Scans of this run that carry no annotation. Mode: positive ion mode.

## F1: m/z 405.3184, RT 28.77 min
  105.0667 2974
  136.0609 2532
  157.0969 2659
  214.1492 1519
  251.0534 1582
  255.2353 8101
  270.0448 10000
  280.1068 1582
  281.2411 2025
  293.0786 2532
  295.9607 2659
  299.2523 2786
  300.2480 1393
  303.0686 2849
  303.1568 2341
  314.2044 1962
  319.1707 2532
  335.1537 2089
  349.6631 3037
  362.2336 1519
  367.2925 2786
  376.2285 2341
  386.2695 2216
  395.0331 1519
  403.2506 7280
  403.4159 2468
  403.6526 1456
  405.3161 4114

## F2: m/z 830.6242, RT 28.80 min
  106.0796 829
  262.0928 742
  289.1800 808
  298.2574 939
  302.1113 917
  317.1210 1245
  329.1789 1092
  331.3173 939
  357.1316 764
  358.8415 764
  375.1023 851
  380.2935 742
  380.4291 1113
  390.2969 764
  397.3064 873
  415.3031 1201
  423.3157 1026
  431.1653 808
  433.1686 742
  449.1528 1026
  454.2386 895
  465.3189 764
  520.2977 829
  563.3959 808
  585.1132 873
  663.6772 1048
  813.6086 1681
  830.6186 10000

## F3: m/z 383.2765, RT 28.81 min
  91.0502 136
  103.0485 70
  105.0662 1890
  106.0703 131
  108.0541 101
  109.0772 136
  121.0626 106
  121.1202 63
  122.0981 88
  131.0901 146
  277.2212 121
  279.2429 98
  283.2410 128
  291.2097 65
  298.2536 166
  301.1578 88
  323.7341 63
  327.1352 161
  343.1851 184
  347.2948 101
  355.3572 88
  356.3731 78
  360.8640 111
  365.3281 302
  366.3161 221
  367.3452 86
  381.3004 224
  383.2776 10000

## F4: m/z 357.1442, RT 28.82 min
  95.0931 208
  98.9109 146
  102.0491 569
  103.0505 389
  105.0690 2271
  106.0712 237
  122.1053 242
  266.9489 180
  267.3371 214
  268.9917 220
  280.2785 158
  309.2852 214
  313.2509 191
  321.1629 208
  321.2700 344
  323.1731 225
  333.0385 265
  339.3215 316
  340.2844 1515
  341.2795 186
  342.1257 237
  355.2831 6846
  357.1463 10000

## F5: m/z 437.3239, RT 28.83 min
  105.0627 293
  117.0696 141
  119.1197 123
  133.1018 221
  283.2387 171
  293.1168 112
  296.2216 120
  300.2989 117
  301.2412 155
  324.0757 411
  341.2648 123
  346.3743 112
  357.1444 1711
  358.1515 117
  365.3204 2112
  366.3207 805
  374.7365 112
  383.3268 864
  384.3304 304
  394.3121 123
  401.3452 133
  418.2088 173
  421.3502 208
  422.3457 120
  435.1133 128
  435.2834 120
  435.4553 141
  437.3203 10000

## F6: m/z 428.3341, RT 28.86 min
  103.0760 2157
  104.0675 457
  105.0598 353
  107.0520 698
  108.0949 369
  109.1124 497
  121.0608 938
  123.0827 369
  165.1036 361
  208.1483 345
  271.2092 401
  279.1455 361
  285.1699 10000
  286.1644 369
  287.1809 449
  291.2265 4089
  292.2234 930
  292.3048 594
  293.2294 505
  303.1819 1685
  318.2242 425
  341.2543 329
  355.0580 401
  368.3095 345
  382.0147 345
  391.3064 465
  395.0984 529
  426.2061 473

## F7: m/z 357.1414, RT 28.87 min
  102.0521 450
  103.0503 1305
  105.0673 2559
  106.0776 310
  119.0782 317
  218.8032 209
  303.3211 304
  321.2675 317
  338.1845 234
  339.2752 456
  340.2704 671
  354.9987 393
  355.2794 9980
  357.1436 10000

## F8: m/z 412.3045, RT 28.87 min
  87.0327 1180
  89.0389 815
  105.0663 10000
  106.0684 4944
  109.1333 843
  121.0549 1039
  122.0869 1377
  124.0482 1349
  130.0472 2556
  270.0286 843
  271.0284 1517
  272.1628 1208
  285.2502 927
  291.2305 2163
  308.0788 1124
  315.2970 1096
  321.2550 1742
  337.2984 1573
  339.2593 1798
  340.2894 2219
  355.3101 815
  373.1194 2698
  379.2856 1068
  382.2630 1377
  397.1293 927
  400.6535 1208
  410.3653 2303
  410.4783 871

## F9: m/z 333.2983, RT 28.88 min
  100.9349 800
  107.0784 4133
  108.0810 2134
  109.0717 444
  141.1113 1912
  255.2237 10000
  256.2435 2534
  262.7783 667
  287.3437 222
  298.2128 444
  314.3206 1777
  316.3081 311
  318.0979 1600
  331.0964 889
  331.2430 3601

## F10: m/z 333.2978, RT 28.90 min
  95.0804 1573
  100.9999 2303
  105.0636 2360
  107.0703 3035
  110.1037 2642
  112.9990 1349
  113.0493 1011
  130.0321 674
  149.0984 674
  171.2078 1124
  255.0994 1236
  255.2264 9941
  256.2236 3989
  257.1968 1517
  257.3064 731
  267.7513 899
  269.2303 1236
  285.1107 2191
  293.1227 1910
  331.2090 10000

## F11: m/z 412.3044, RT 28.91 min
  87.0380 958
  88.0430 690
  91.0531 862
  95.0451 939
  103.0588 920
  104.0533 632
  105.0669 10000
  107.0431 613
  109.1239 709
  117.0679 709
  121.0643 2107
  193.9604 575
  269.1327 1532
  270.0056 920
  271.0381 747
  290.1859 843
  291.2103 1417
  307.2822 843
  309.2396 977
  339.2606 1111
  355.3098 671
  357.1451 2146
  370.2197 786
  373.0937 824
  374.3018 671
  379.3158 747
  396.3113 862
  396.4252 671

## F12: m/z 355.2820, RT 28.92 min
  95.0772 76
  103.0562 78
  104.9921 51
  105.0693 1006
  106.0674 52
  122.1049 67
  129.1316 56
  131.0914 74
  191.8053 81
  270.0355 101
  279.2406 56
  301.2693 67
  303.2974 52
  309.2990 80
  310.3034 52
  311.3096 65
  321.2734 61
  339.2540 90
  339.8303 71
  340.1299 54
  352.6954 81
  353.3995 52
  355.2813 10000

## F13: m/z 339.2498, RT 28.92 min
  105.0646 1711
  105.9904 105
  119.0855 1321
  123.1124 646
  143.0761 571
  178.1105 496
  270.0199 646
  273.1012 735
  284.1156 315
  300.2737 646
  303.2479 105
  303.3334 150
  321.2256 480
  321.3223 511
  323.2551 421
  327.1672 601
  337.2662 435
  339.2498 10000

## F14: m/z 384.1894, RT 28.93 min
  99.0695 2100
  103.0648 5835
  105.0782 10000
  155.0495 1174
  186.2124 1032
  206.1679 1210
  272.0712 961
  277.2315 1851
  291.2418 1317
  295.2838 1353
  297.2874 1317
  298.2749 3416
  301.1186 1068
  306.2808 4590
  307.2855 1531
  309.2828 1139
  316.1151 1353
  322.3316 1317
  326.1633 1068
  333.2038 1174
  349.3425 1068
  351.3193 1637
  365.3195 3203
  366.3384 1780
  368.1048 1139
  368.3236 997
  382.4211 1032
  384.1839 5229

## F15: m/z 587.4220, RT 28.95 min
  111.0486 2487
  117.0839 2649
  133.0817 10000
  262.2395 2920
  285.2776 5566
  286.2983 2433
  290.2131 2703
  299.0926 2433
  306.2348 2433
  330.3032 2433
  331.1353 3081
  342.2569 2864
  357.1311 3730
  358.1653 2487
  359.1287 3298
  376.3144 4866
  383.2708 2756
  384.1887 3621
  397.2353 3999
  425.2094 3945
  427.2931 6216
  496.7809 3677
  530.5997 2974
  567.4218 3135
  571.4214 3892
  571.7358 3945
  584.4296 3027
  585.3439 2595

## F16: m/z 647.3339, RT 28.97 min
  130.0407 908
  151.0103 403
  196.0920 403
  273.7128 403
  277.1041 396
  283.2594 349
  303.2576 535
  305.2763 458
  313.1736 403
  333.1967 435
  335.1629 10000
  336.1794 1311
  338.0936 1366
  339.1304 597
  342.4041 411
  353.1781 939
  354.1669 551
  365.2812 380
  369.2363 380
  374.1006 380
  375.2660 411
  376.1701 675
  381.2521 357
  390.7562 372
  423.3322 388
  564.3671 365
  644.5737 427
  645.4341 993

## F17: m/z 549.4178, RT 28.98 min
  101.0663 4136
  105.0331 4436
  115.0731 4060
  117.0827 6689
  119.0923 4587
  175.1343 3835
  217.0577 4136
  262.1834 4512
  271.1881 3909
  291.2165 10000
  314.1062 3459
  349.2583 7520
  350.2692 4360
  357.1478 6016
  359.1882 3835
  373.1160 5640
  373.2653 3608
  385.1894 3459
  430.2554 4360
  465.3265 7520
  483.3725 4360
  505.3479 3608
  524.3910 4360
  530.3608 5039
  532.9936 4136
  541.3799 3608
  547.3118 4587
  547.4893 5488

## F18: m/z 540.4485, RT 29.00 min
  105.0653 705
  106.0752 1034
  119.0856 1034
  130.0324 623
  146.0630 635
  270.0246 823
  273.2419 2798
  285.1336 587
  292.0582 3408
  311.0711 564
  312.2679 1093
  324.1902 564
  326.2956 564
  327.2159 1128
  331.2805 1974
  333.2492 1234
  349.2475 893
  352.3260 623
  357.1608 1516
  389.3065 682
  390.3480 764
  419.1762 564
  426.1008 881
  429.8284 576
  479.3583 658
  523.4171 823
  538.3411 576
  538.5906 10000

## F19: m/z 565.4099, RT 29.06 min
  105.0740 2165
  109.0917 3178
  114.1017 2212
  124.0760 2303
  133.0821 6543
  282.2988 3132
  285.2783 5204
  287.1832 2072
  298.3410 3914
  299.3343 2626
  302.1130 3548
  309.1771 2673
  312.3265 3271
  313.1744 2165
  313.3277 3362
  353.3184 3639
  357.1407 10000
  359.1423 2212
  373.2581 4836
  397.2280 3548
  415.2523 2442
  429.2697 3455
  430.2642 2119
  521.2425 2349
  547.3233 3548
  551.4166 2119
  562.5730 3639
  563.3043 2764

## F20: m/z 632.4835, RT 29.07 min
  105.0679 2700
  107.0807 2053
  121.0672 2167
  269.1748 3118
  273.2195 3574
  286.1896 2129
  291.2365 4714
  305.7723 1825
  313.1959 1825
  321.2468 1825
  333.2562 2510
  335.2771 1940
  337.2090 2281
  355.2140 8252
  356.2202 2812
  357.1406 4258
  359.1464 2395
  387.1868 1749
  425.2269 1901
  447.2553 2244
  481.3473 10000
  482.3546 3384
  612.5359 1863
  615.4482 8555
  616.4474 5815
  618.4863 2737
  630.3835 3118
  630.6116 4031

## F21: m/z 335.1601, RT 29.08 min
  105.0770 4243
  109.0952 3865
  129.9233 1288
  246.2645 682
  293.2134 2954
  295.2000 3560
  301.2487 1818
  317.9328 606
  319.1982 1591
  333.2349 10000

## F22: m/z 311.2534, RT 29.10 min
  101.0520 299
  105.0733 299
  109.1246 393
  115.0486 359
  131.0788 324
  135.0791 367
  180.1162 94
  277.2517 299
  277.7346 68
  279.2267 1136
  309.2306 265
  311.2551 10000

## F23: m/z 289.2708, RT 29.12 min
  102.0427 4819
  103.0474 10000
  105.0686 4819
  118.0424 7637
  275.2642 3635

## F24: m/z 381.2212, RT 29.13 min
  93.0590 1740
  98.0914 1340
  103.0711 5581
  105.0714 10000
  107.0500 1957
  122.0974 1848
  129.0727 1232
  135.1051 1666
  147.0991 1014
  204.0639 1414
  232.0670 1305
  241.1487 1848
  251.0822 1268
  265.0421 1051
  268.1126 1594
  291.2318 2898
  299.2411 1992
  301.9795 1232
  305.1097 1522
  321.2038 3188
  327.2782 1305
  336.3370 1160
  361.3120 1087
  362.6996 1123
  363.2727 1305
  378.3173 1014
  379.2755 4167
  381.2196 6304

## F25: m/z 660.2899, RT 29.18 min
  108.0343 1043
  115.0701 809
  117.0957 755
  128.0750 719
  130.0482 1259
  260.9910 809
  278.1971 773
  301.1342 827
  311.2434 791
  313.2337 1025
  330.2072 1025
  335.1765 899
  347.1803 1708
  357.1485 809
  371.2413 1565
  373.2367 1079
  380.3297 1438
  391.1627 1241
  393.2078 809
  459.2741 5916
  460.2811 2032
  473.2295 773
  627.4681 773
  640.3069 1925
  640.4484 1654
  641.3069 1726
  658.4877 1331
  660.2906 10000

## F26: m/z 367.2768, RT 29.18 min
  103.0520 1437
  105.0671 10000
  106.0721 602
  107.0467 533
  117.0674 465
  133.0996 506
  137.0915 233
  149.1362 753
  254.1137 479
  283.6857 493
  288.2142 561
  291.2606 287
  295.2386 369
  306.2756 479
  309.0810 342
  324.2796 219
  325.1116 301
  328.2540 493
  329.2938 233
  333.1322 219
  335.1449 698
  349.3021 780
  350.3076 739
  365.1019 1094

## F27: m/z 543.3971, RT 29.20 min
  105.0705 3111
  121.0642 2488
  123.1041 2488
  133.0862 5111
  154.0816 2399
  265.2261 2665
  270.0261 2399
  270.2763 3199
  273.2366 4578
  292.0569 10000
  329.2880 2844
  331.2859 3776
  335.2601 3199
  357.1499 2355
  357.2386 2355
  358.1430 3688
  359.1981 2622
  382.2491 2665
  394.2177 2488
  460.0986 2711
  461.1229 2178
  473.2504 2711
  510.3343 2977
  511.3692 2266
  523.4391 2178
  524.4456 2088
  540.5363 7645
  541.3141 2222

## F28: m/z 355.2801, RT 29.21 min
  95.0774 78
  97.0982 143
  99.0723 67
  105.0697 1182
  106.0646 153
  108.0637 69
  109.0924 95
  111.1142 220
  113.0989 86
  122.0942 138
  125.1047 54
  148.0293 78
  161.1840 82
  291.3079 86
  292.2951 95
  301.2844 242
  309.3091 423
  309.9015 101
  311.3145 54
  319.2920 350
  320.3065 138
  321.3017 80
  331.7372 97
  337.3065 303
  338.3043 141
  348.8815 52
  352.1848 56
  355.2838 10000

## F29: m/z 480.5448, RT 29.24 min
  106.0706 129
  111.0462 143
  133.0927 289
  269.2033 109
  270.3246 152
  283.1717 1312
  306.0821 120
  306.2990 146
  326.3581 143
  331.2776 106
  341.2775 117
  346.2278 106
  357.1441 181
  392.1830 135
  405.3532 132
  429.3322 117
  433.3306 123
  435.2479 115
  444.3404 149
  447.3480 126
  449.2679 106
  463.4128 112
  464.4867 140
  465.3731 264
  465.5379 132
  478.3159 106
  478.5210 258
  480.5447 10000

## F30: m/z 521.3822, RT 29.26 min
  109.0577 382
  119.0738 332
  134.0909 345
  176.0927 332
  270.0783 3901
  271.0830 826
  272.0673 326
  288.0844 10000
  289.0826 1014
  300.0934 1334
  312.1166 557
  329.1653 370
  330.1261 826
  330.2473 345
  331.2133 438
  333.2274 370
  342.1226 520
  344.0788 1953
  345.0656 638
  357.1465 1453
  374.0143 407
  386.1088 426
  404.1359 2812
  441.2623 470
  446.1683 914
  457.0624 557
  459.2768 351
  519.3483 757

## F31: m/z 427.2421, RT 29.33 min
  75.9083 393
  99.0342 719
  116.0634 679
  121.1274 570
  255.2132 489
  281.1557 434
  291.2296 692
  293.1846 393
  295.2084 475
  301.1401 3174
  305.3025 502
  311.2853 570
  315.0939 502
  342.1605 366
  342.6980 719
  352.1946 489
  357.1527 570
  357.2078 597
  365.1897 1113
  368.2208 679
  391.3431 461
  404.1480 556
  409.1081 489
  410.3589 624
  424.2819 516
  425.2173 1846
  425.3040 950
  427.2407 10000

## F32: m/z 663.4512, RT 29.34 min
  101.0559 1268
  139.8917 1445
  270.0342 1564
  280.2610 1239
  291.2237 1445
  295.1765 1829
  308.2799 1504
  317.1770 1327
  333.2316 3835
  335.1611 10000
  336.1701 3511
  353.1779 2478
  353.2563 2654
  355.2772 1888
  357.1553 3982
  389.0912 1445
  403.2446 1268
  413.3211 1475
  417.2525 2272
  437.0970 1504
  465.3381 1268
  510.9391 1268
  523.4714 2124
  524.4832 1622
  565.2778 1475
  660.3044 1622
  661.4827 2715
  663.4567 4839

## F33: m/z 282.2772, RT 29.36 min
  95.0861 3708
  95.9701 1461
  97.0933 2360
  100.0706 8877
  101.0591 6069
  105.0691 4382
  107.0836 3484
  111.1055 10000
  121.0911 2698
  125.0882 2585
  125.1658 4495
  134.1131 1461
  154.9447 1798
  200.1868 2698
  224.9978 4270
  254.1866 6069
  263.2149 4158
  265.2545 5957
  266.2146 2698

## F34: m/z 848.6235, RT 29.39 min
  121.1145 6123
  134.0852 5625
  145.0732 5498
  146.0818 5000
  167.0553 5498
  176.0721 4875
  285.0071 4751
  295.1740 4126
  309.1828 4500
  357.1042 4375
  358.1408 3999
  373.1751 10000
  383.6891 5752
  394.1964 3875
  408.2822 5000
  421.3418 6001
  423.3900 3875
  424.3151 5498
  443.3605 6499
  457.0653 3875
  458.4418 4751
  471.3133 4500
  476.3187 4250
  501.3925 4250
  508.3928 4126
  530.4616 4875
  572.7704 3999
  774.5540 4500

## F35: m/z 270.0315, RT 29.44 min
  87.0331 765
  108.0592 991
  119.0794 1165
  152.0240 1687
  257.0923 452
  270.0349 10000

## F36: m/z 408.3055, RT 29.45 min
  95.0463 248
  251.0479 1465
  282.2810 938
  283.2701 339
  326.3032 10000
  327.3027 1720
  328.2997 234
  408.3059 7759

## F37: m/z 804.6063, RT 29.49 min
  111.0400 1050
  130.0432 945
  131.0477 1198
  133.0867 945
  273.1012 966
  273.2430 798
  357.1512 2206
  371.2521 1891
  373.1312 1827
  377.2070 924
  412.2725 1155
  415.2001 840
  418.1367 1765
  424.5164 1030
  442.2535 819
  446.0392 1198
  461.3962 945
  518.2983 840
  533.2620 819
  542.3299 861
  547.3158 819
  558.2437 924
  558.4069 1660
  592.3519 2542
  616.4564 861
  660.3131 924
  691.3319 819
  804.5994 10000

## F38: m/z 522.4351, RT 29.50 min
  122.0803 217
  130.1647 217
  136.0634 338
  145.1271 1405
  176.1019 307
  270.0741 6982
  271.0719 1137
  283.2667 205
  287.9426 212
  288.0850 10000
  289.0894 662
  300.0778 947
  301.0897 210
  312.1213 422
  313.1295 232
  326.2980 229
  330.1329 1176
  331.1421 251
  344.0746 1393
  374.1267 553
  386.1354 418
  404.1303 1622
  405.1353 285
  416.1429 377
  446.1787 763
  520.1782 8657

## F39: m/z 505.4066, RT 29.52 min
  95.0821 4624
  99.0229 5481
  101.0517 5053
  105.0648 9572
  107.0561 4624
  133.1052 4838
  170.1543 4515
  247.1535 4729
  261.0817 4838
  266.1320 6128
  284.1500 4943
  297.1324 4084
  305.2620 5481
  325.3677 3977
  345.2330 4301
  371.2307 3977
  392.3384 6880
  397.2676 4406
  398.0576 3977
  412.3418 5267
  433.3053 4838
  445.3168 4301
  467.3570 5699
  473.3534 8169
  476.3928 3977
  486.3213 3977
  502.3828 3977
  503.2791 10000

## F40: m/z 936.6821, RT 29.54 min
  113.1007 3157
  117.0976 2781
  306.2487 2330
  333.1906 1954
  357.0176 1880
  357.1367 10000
  357.2313 4285
  371.0530 3459
  395.4164 3608
  398.1911 2781
  423.2705 3232
  479.3073 3459
  498.4107 2781
  553.3179 2856
  581.3691 2180
  605.5471 3760
  626.3708 4512
  638.3734 2330
  643.5901 2708
  691.2997 2932
  692.2950 4136
  692.5457 1954
  809.3716 1880
  835.5842 2708
  920.7288 3008
  921.6355 2180
  922.6380 1880
  923.6992 2256

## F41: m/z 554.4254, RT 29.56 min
  87.0381 994
  105.0686 1930
  107.0807 767
  141.1077 568
  267.1891 643
  273.1421 1731
  287.2024 984
  301.2603 1126
  308.0311 700
  313.1757 2034
  326.3116 1277
  327.1964 908
  341.1774 1722
  342.1819 823
  357.1525 1116
  365.3163 889
  369.0573 624
  369.2059 1741
  371.2278 1542
  411.3550 587
  412.3456 1211
  529.4200 851
  537.3895 1741
  539.4059 4294
  540.3998 1240
  552.3326 1826
  552.5821 1069
  554.4246 10000

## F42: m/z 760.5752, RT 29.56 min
  89.0420 183
  101.0666 196
  133.0833 426
  296.2099 161
  309.1855 325
  313.2112 442
  332.2136 155
  348.8434 180
  357.1369 237
  358.1420 385
  363.2475 170
  413.3692 173
  423.3079 407
  424.2970 391
  434.8052 177
  451.0586 170
  457.3203 161
  477.0972 211
  503.3206 271
  510.5143 164
  513.0417 161
  547.3296 3362
  548.3343 969
  743.5463 316
  745.5606 221
  746.5241 196
  758.5648 202
  760.5754 10000

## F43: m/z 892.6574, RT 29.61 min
  113.1273 2764
  270.0367 10000
  295.2024 4229
  302.1598 3984
  310.0605 3577
  338.1031 3333
  423.3246 4065
  436.9374 2847
  441.3128 2603
  453.3206 2357
  466.4995 2847
  473.3055 3252
  493.3080 3333
  494.3336 4473
  495.3089 2439
  526.3036 3416
  527.5632 3008
  567.2394 3660
  583.2631 2603
  601.4012 2439
  612.5026 3008
  648.4493 3008
  664.3993 3577
  666.2716 2603
  691.2512 2683
  783.3491 2439
  829.5430 3496
  877.6219 3088

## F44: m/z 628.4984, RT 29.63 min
  101.0589 250
  130.0480 255
  133.0876 608
  270.0251 686
  271.2826 349
  283.1723 457
  287.2360 255
  301.1818 224
  309.1902 311
  315.2754 276
  327.1992 669
  357.1394 712
  369.3303 233
  371.2145 345
  393.3494 216
  397.2302 354
  415.2499 10000
  416.2547 2338
  417.2629 483
  430.3878 207
  489.2740 224
  575.4728 306
  611.4594 250
  613.4681 224
  625.3953 293
  625.5731 255
  626.5472 557
  628.5012 4336

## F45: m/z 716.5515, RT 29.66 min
  97.0970 147
  107.0772 226
  129.0879 159
  133.0826 252
  270.0390 584
  283.1779 161
  307.2011 302
  316.1146 678
  325.2707 191
  353.2186 176
  357.1479 889
  385.1648 205
  397.2277 288
  404.2673 153
  405.3100 188
  407.3178 159
  410.4033 153
  417.1392 156
  459.2686 364
  467.2954 405
  469.2906 294
  503.3059 7275
  504.3114 2437
  505.2955 493
  505.4868 150
  699.5336 443
  700.5150 261
  716.5513 10000

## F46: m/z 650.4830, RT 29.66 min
  130.0410 3555
  277.1377 873
  279.1666 714
  280.0456 841
  307.2586 10000
  308.2559 1365
  324.0826 841
  335.1599 3159
  336.1624 1936
  337.2119 1031
  337.2702 968
  338.1158 1254
  353.2685 2063
  355.2642 3396
  356.2669 778
  373.2671 1508
  377.1824 1016
  402.2236 825
  425.3452 730
  461.3375 730
  498.3535 809
  599.4708 968
  630.4088 793
  631.4576 1079
  633.4478 2778
  634.4355 1539
  647.4068 1396
  648.5303 1095

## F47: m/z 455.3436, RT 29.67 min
  93.0638 415
  121.0961 460
  130.0406 1246
  133.0863 539
  272.9137 528
  273.0264 6172
  274.0409 752
  281.8659 528
  284.2043 482
  286.2681 438
  295.2889 438
  305.2592 415
  306.2588 438
  309.1936 741
  313.2121 427
  319.2892 449
  322.1616 550
  369.3075 449
  374.2940 460
  382.3654 482
  413.1835 10000
  414.1873 4053
  421.3800 505
  422.1436 482
  436.3034 460
  438.3316 595
  438.4538 494
  453.2222 797

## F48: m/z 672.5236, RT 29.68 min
  109.1278 230
  117.1049 278
  127.0731 292
  130.0370 302
  133.0855 349
  139.0331 258
  283.2580 771
  284.2701 302
  299.7749 263
  309.2099 292
  321.1696 254
  330.1993 268
  338.0866 464
  357.1480 943
  358.1488 656
  415.2625 479
  423.3168 1786
  424.3053 555
  426.2826 249
  441.3125 249
  459.2787 10000
  460.2766 1796
  461.3189 297
  479.3796 302
  646.4529 244
  670.4221 297
  670.5864 254
  672.5209 5991

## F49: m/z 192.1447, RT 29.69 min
  102.0435 288
  103.0537 2502
  104.0564 269
  105.0688 10000
  106.0719 1472
  122.0932 689
  123.0980 326

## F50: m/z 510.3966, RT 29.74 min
  87.0404 1298
  101.0541 1416
  105.0628 2316
  107.0819 679
  111.1182 663
  117.0816 708
  130.0379 856
  133.0833 1194
  279.0307 663
  299.2617 914
  301.2747 797
  302.2809 663
  318.1556 679
  325.0850 679
  325.1816 2050
  327.1949 2686
  328.2032 693
  339.2715 752
  357.2890 693
  373.1102 4514
  374.1283 708
  423.3242 752
  473.2971 708
  493.3789 1165
  495.4037 885
  508.3087 1387
  508.5469 4424
  510.3959 10000

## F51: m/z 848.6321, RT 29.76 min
  111.1061 953
  118.0902 1136
  267.2151 974
  270.0256 2008
  302.6949 1217
  307.1658 852
  329.3074 1683
  359.1270 832
  371.0963 832
  373.3132 974
  385.2773 832
  401.3271 852
  417.2218 872
  424.4127 974
  428.2843 832
  443.2955 811
  458.3284 1136
  460.1909 1136
  463.2655 892
  481.3335 832
  519.3561 933
  595.4301 791
  629.0793 974
  636.4507 892
  831.6161 1744
  832.6102 2231
  844.8426 791
  848.6269 10000

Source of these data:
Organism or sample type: Bacteria (unidentified marine isolate)
MS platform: micrOTOF-Q II
Insecticidal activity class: C
Extract: ethyl acetate
Material: bacterial culture extract
Medium: A1 liquid medium
Method: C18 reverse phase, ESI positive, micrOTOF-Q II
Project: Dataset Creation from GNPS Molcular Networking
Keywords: Marine, Bacteria
Repository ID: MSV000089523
